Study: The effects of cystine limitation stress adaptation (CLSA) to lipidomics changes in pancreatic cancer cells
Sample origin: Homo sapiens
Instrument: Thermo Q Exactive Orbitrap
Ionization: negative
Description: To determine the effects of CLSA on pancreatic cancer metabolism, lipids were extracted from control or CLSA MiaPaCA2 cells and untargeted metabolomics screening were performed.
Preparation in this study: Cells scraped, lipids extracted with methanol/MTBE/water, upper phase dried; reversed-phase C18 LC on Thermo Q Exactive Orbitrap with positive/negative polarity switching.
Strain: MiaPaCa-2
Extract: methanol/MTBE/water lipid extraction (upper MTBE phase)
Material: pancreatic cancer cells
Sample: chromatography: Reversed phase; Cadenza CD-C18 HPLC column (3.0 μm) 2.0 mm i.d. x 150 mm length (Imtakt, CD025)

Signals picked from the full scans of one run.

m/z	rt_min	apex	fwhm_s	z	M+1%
329.1246	26.64	7.7e4	40	-	-
437.2035	26.64	6.5e4	40	-	-
321.1195	26.64	6.2e4	33	-	-
505.2289	26.64	6.0e4	37	-	-
154.9752	26.64	4.9e4	21	-	-
930.7197	26.70	2.8e5	17	1	62
900.6749	26.70	2.7e5	10	-	-
344.9795	26.70	2.4e5	247	-	-
337.0296	26.70	1.6e5	69	-	-
387.0266	26.70	1.3e5	228	-	-
417.1774	26.70	1.1e5	17	-	-
493.2296	26.70	1.1e5	37	-	-
447.1876	26.70	1.0e5	21	-	-
185.0463	26.70	9.8e4	113	-	-
217.0722	26.70	9.4e4	44	-	-
804.5811	26.70	8.7e4	26	-	-
477.2347	26.70	8.6e4	37	-	-
391.1977	26.70	8.5e4	38	-	-
383.0151	26.70	7.1e4	62	-	-
483.0456	26.70	7.0e4	37	-	-
178.9785	26.70	6.5e4	45	-	-
241.0721	26.70	6.5e4	40	-	-
401.0424	26.70	6.4e4	40	-	-
357.1558	26.70	6.0e4	37	-	-
321.1558	26.70	5.9e4	43	-	-
166.0517	26.70	5.8e4	25	-	-
533.0421	26.70	5.8e4	42	-	-
461.2033	26.70	5.5e4	44	-	-
224.9998	26.70	5.4e4	54	-	-
277.0930	26.70	5.3e4	37	-	-
420.1966	26.70	5.3e4	17	-	-
387.2029	26.70	5.2e4	48	-	-
417.0178	26.70	5.1e4	48	-	-
449.0236	26.70	5.1e4	23	-	-
535.2395	26.70	5.0e4	28	-	-
495.0281	26.70	5.0e4	110	-	-
583.0402	26.70	4.8e4	68	-	-
160.9770	26.70	4.8e4	20	-	-
261.1343	26.70	4.7e4	21	-	-
158.9763	26.75	3.1e5	71	-	-
928.7422	26.75	2.9e5	13	1	52
213.0385	26.75	1.4e5	20	-	-
437.0235	26.75	1.2e5	160	-	-
223.0204	26.75	1.0e5	65	-	-
259.0824	26.75	9.7e4	21	-	-
990.7957	26.75	9.5e4	20	-	-
509.2244	26.75	9.0e4	18	-	-
333.0183	26.75	8.2e4	43	-	-
433.1719	26.75	7.1e4	43	-	-
226.9665	26.75	6.9e4	20	-	-
465.2346	26.75	6.8e4	26	-	-
274.9961	26.75	6.5e4	28	-	-
1016.8086	26.75	6.4e4	20	-	-
389.1456	26.75	6.2e4	37	-	-
200.9987	26.75	6.2e4	64	-	-
387.1664	26.75	6.0e4	42	-	-
186.0860	26.75	6.0e4	43	-	-
465.0183	26.75	5.9e4	61	-	-
481.2292	26.75	5.7e4	32	-	-
301.0931	26.75	5.5e4	35	-	-
253.0107	26.75	5.5e4	21	-	-
280.9832	26.75	5.3e4	63	-	-
333.9385	26.75	5.2e4	20	-	-
255.1604	26.75	5.1e4	65	-	-
281.0256	26.75	4.9e4	37	-	-
316.9482	26.81	5.0e5	23	-	-
241.0108	26.81	2.5e5	67	-	-
988.7817	26.81	2.3e5	13	-	-
384.9358	26.81	2.2e5	20	-	-
1014.7959	26.81	1.7e5	10	-	-
452.9231	26.81	1.4e5	13	-	-
332.9221	26.81	1.1e5	23	-	-
255.0877	26.81	9.8e4	40	-	-
264.9345	26.81	9.6e4	23	-	-
419.0329	26.81	9.0e4	244	-	-
160.0705	26.81	8.2e4	225	-	-
191.0144	26.81	7.8e4	43	-	-
491.2136	26.81	7.7e4	40	-	-
245.0668	26.81	7.7e4	38	-	-
379.1614	26.81	7.5e4	52	-	-
223.9786	26.81	6.6e4	37	-	-
227.0546	26.81	6.6e4	37	-	-
241.0333	26.81	6.6e4	30	-	-
505.2658	26.81	6.3e4	20	-	-
429.1384	26.81	6.2e4	30	-	-
477.1980	26.81	5.5e4	23	-	-
353.0245	26.81	5.5e4	32	-	-
994.7542	26.81	5.4e4	16	-	-
385.1121	26.81	5.4e4	26	-	-
436.1912	26.81	5.1e4	38	-	-
1343.9016	26.86	4.8e5	10	-	-
776.6442	26.86	3.2e5	10	-	-
698.6268	26.86	2.8e5	13	-	-
162.0206	26.86	8.0e4	27	-	-
265.9507	26.86	7.2e4	20	-	-
168.9902	26.86	7.2e4	33	-	-
497.0244	26.86	6.7e4	58	-	-
257.1761	26.86	6.7e4	23	-	-
553.2500	26.86	5.7e4	23	-	-
551.0326	26.86	5.6e4	137	-	-
222.9840	26.86	5.1e4	57	-	-
725.6452	26.92	5.6e5	10	1	49
706.6759	26.92	2.4e5	19	1	47
271.0011	26.92	7.2e4	63	-	-
183.1034	26.92	5.4e4	44	-	-
231.0063	26.92	4.8e4	15	-	-
444.9733	26.97	1.4e5	186	-	-
738.6656	26.97	1.2e5	15	-	-
405.1772	26.97	1.0e5	38	-	-
315.1090	26.97	7.7e4	38	-	-
255.1240	26.97	7.0e4	59	-	-
431.1928	26.97	6.6e4	44	-	-
505.0109	26.97	6.2e4	49	-	-
307.1401	26.97	5.7e4	135	-	-
473.0050	26.97	5.5e4	123	-	-
301.1660	26.97	5.2e4	15	-	-
168.0310	26.97	4.9e4	33	-	-
385.1507	26.97	4.8e4	44	-	-
1011.8173	27.03	3.7e5	8	1	66
814.6745	27.03	2.5e5	12	-	-
394.9765	27.03	1.7e5	203	-	-
285.0981	27.03	7.2e4	40	-	-
326.9890	27.03	6.0e4	285	-	-
269.1030	27.03	5.7e4	137	-	-
345.1194	27.03	5.2e4	38	-	-
1012.7272	27.06	1.8e5	10	1	56
296.9984	27.06	5.6e4	41	-	-
985.8032	27.11	3.1e5	10	1	59
197.9638	27.11	9.1e4	17	-	-
1358.9200	27.11	8.7e4	10	-	-
255.1967	27.11	6.5e4	164	-	-
307.0024	27.11	6.0e4	42	-	-
605.6249	27.11	5.4e4	23	-	-
467.0146	27.11	5.3e4	57	-	-
617.6270	27.11	5.2e4	17	-	-
215.1657	27.11	4.9e4	136	-	-
479.0339	27.11	4.8e4	238	-	-
146.9669	27.14	1.5e5	33	-	-
271.0823	27.14	6.7e4	47	-	-
433.0122	27.14	5.2e4	72	-	-
259.9361	27.20	2.5e5	45	-	-
619.6425	27.20	1.4e5	25	1	59
297.2437	27.20	1.3e5	165	-	-
519.0266	27.20	1.0e5	55	-	-
215.0568	27.20	9.3e4	47	-	-
351.0454	27.20	8.5e4	36	-	-
665.6481	27.20	8.1e4	17	-	-
479.2138	27.20	7.8e4	55	-	-
429.0368	27.20	7.2e4	16	-	-
433.0484	27.20	6.4e4	139	-	-
465.0545	27.20	6.0e4	30	-	-
319.0026	27.26	6.9e4	68	-	-
415.0215	27.26	6.3e4	139	-	-
303.0077	27.26	6.0e4	136	-	-
499.0210	27.26	5.1e4	65	-	-
241.1813	27.26	5.0e4	23	-	-
335.0342	27.26	4.8e4	25	-	-
141.0931	27.26	4.7e4	57	-	-
252.9944	27.26	4.6e4	22	-	-
1345.9178	27.30	4.9e5	8	1	82
694.6760	27.30	1.2e5	14	-	-
494.9699	27.30	9.9e4	117	-	-
501.0361	27.30	7.7e4	112	-	-
694.9611	27.30	7.5e4	98	-	-
368.9995	27.30	5.5e4	258	-	-
473.2829	27.30	4.8e4	71	-	-
698.4751	27.34	3.3e5	10	2	104
777.6667	27.34	9.5e4	10	-	-
151.0409	27.34	8.6e4	297	-	-
188.9823	27.34	8.1e4	50	-	-
794.9554	27.34	7.1e4	139	-	-
186.1142	27.34	6.3e4	279	-	-
335.0139	27.34	6.2e4	68	-	-
633.6575	27.34	6.1e4	25	-	-
367.0035	27.34	5.0e4	31	-	-
463.0224	27.34	4.8e4	78	-	-
711.4828	27.39	5.6e5	11	-	-
238.9788	27.39	1.3e5	50	-	-
784.7088	27.39	7.4e4	14	-	-
173.0099	27.39	6.0e4	19	-	-
293.0063	27.39	4.7e4	69	-	-
724.4903	27.42	4.3e5	8	2	87
930.7582	27.42	1.7e5	9	-	-
724.6862	27.42	1.5e5	11	-	-
144.9244	27.42	8.5e4	39	-	-
349.0133	27.42	6.8e4	67	-	-
481.0128	27.42	5.0e4	62	-	-
220.9884	27.42	4.8e4	48	-	-
1385.9469	27.48	3.9e5	9	-	-
1360.9365	27.48	1.4e5	9	-	-
768.7143	27.48	8.3e4	11	-	-
267.0099	27.48	5.4e4	11	-	-
334.9978	27.48	5.4e4	14	-	-
192.9898	27.48	5.1e4	200	-	-
345.1194	27.48	4.9e4	14	-	-
363.0288	27.48	4.9e4	19	-	-
301.0119	27.48	4.8e4	62	-	-
248.9607	27.53	2.9e5	14	-	-
232.9318	27.53	6.3e4	38	-	-
972.7710	27.57	2.5e5	7	1	65
